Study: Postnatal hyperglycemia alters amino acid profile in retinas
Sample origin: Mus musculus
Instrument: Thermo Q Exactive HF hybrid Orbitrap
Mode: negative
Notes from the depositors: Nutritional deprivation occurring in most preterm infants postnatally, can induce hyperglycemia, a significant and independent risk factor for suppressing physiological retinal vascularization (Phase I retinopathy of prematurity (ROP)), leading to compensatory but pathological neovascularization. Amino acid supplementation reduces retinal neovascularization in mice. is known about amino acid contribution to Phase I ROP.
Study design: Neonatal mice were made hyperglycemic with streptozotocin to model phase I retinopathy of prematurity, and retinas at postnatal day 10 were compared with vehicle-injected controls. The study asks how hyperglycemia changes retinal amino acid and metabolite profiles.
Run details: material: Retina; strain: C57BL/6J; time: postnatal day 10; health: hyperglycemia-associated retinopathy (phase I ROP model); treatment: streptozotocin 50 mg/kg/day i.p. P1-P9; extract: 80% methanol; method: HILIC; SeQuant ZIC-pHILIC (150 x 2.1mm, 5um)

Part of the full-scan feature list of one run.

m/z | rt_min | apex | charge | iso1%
358.0461 | 11.28 | 9.7e5 | - | -
363.0739 | 11.31 | 2.0e5 | - | -
124.0554 | 11.31 | 1.9e5 | - | -
108.0112 | 11.33 | 3.8e6 | 1 | 2
374.0364 | 11.33 | 1.2e6 | 1 | 8
271.0037 | 11.33 | 6.0e5 | 1 | 7
152.5335 | 11.33 | 5.0e5 | 2 | 15
418.0265 | 11.33 | 3.8e5 | - | -
123.9309 | 11.33 | 3.1e5 | - | -
432.0946 | 11.33 | 3.0e5 | - | -
123.9566 | 11.33 | 2.0e5 | - | -
124.0060 | 11.37 | 2.7e8 | 1 | 0
249.0215 | 11.37 | 4.2e7 | 1 | 4
306.0762 | 11.37 | 7.6e6 | 1 | 10
499.0514 | 11.37 | 5.7e6 | 1 | 7
125.0094 | 11.37 | 5.5e6 | - | -
79.9562 | 11.37 | 2.6e6 | - | -
149.9855 | 11.37 | 2.6e6 | 1 | 3
167.9962 | 11.37 | 2.6e6 | 1 | 3
624.0663 | 11.37 | 1.6e6 | 1 | 12
93.9718 | 11.37 | 1.0e6 | - | -
749.0817 | 11.37 | 8.3e5 | 1 | 15
543.0414 | 11.37 | 6.6e5 | 1 | 10
250.0210 | 11.37 | 4.0e5 | - | -
83.4938 | 11.37 | 3.7e5 | - | -
874.0967 | 11.37 | 3.3e5 | 1 | 34
556.1058 | 11.37 | 2.1e5 | - | -
293.0117 | 11.37 | 2.1e5 | - | -
125.0055 | 11.40 | 1.7e6 | - | -
145.0288 | 11.40 | 3.4e5 | - | -
124.0563 | 11.40 | 2.1e5 | - | -
431.0908 | 11.43 | 2.4e6 | - | -
125.0032 | 11.43 | 7.3e5 | - | -
124.0815 | 11.43 | 3.2e5 | - | -
123.9314 | 11.43 | 2.1e5 | - | -
145.0607 | 11.46 | 3.7e7 | 1 | 5
124.0311 | 11.46 | 2.1e6 | - | -
270.0762 | 11.46 | 1.0e6 | 1 | 8
127.0500 | 11.46 | 9.5e5 | - | -
146.0576 | 11.46 | 2.3e5 | - | -
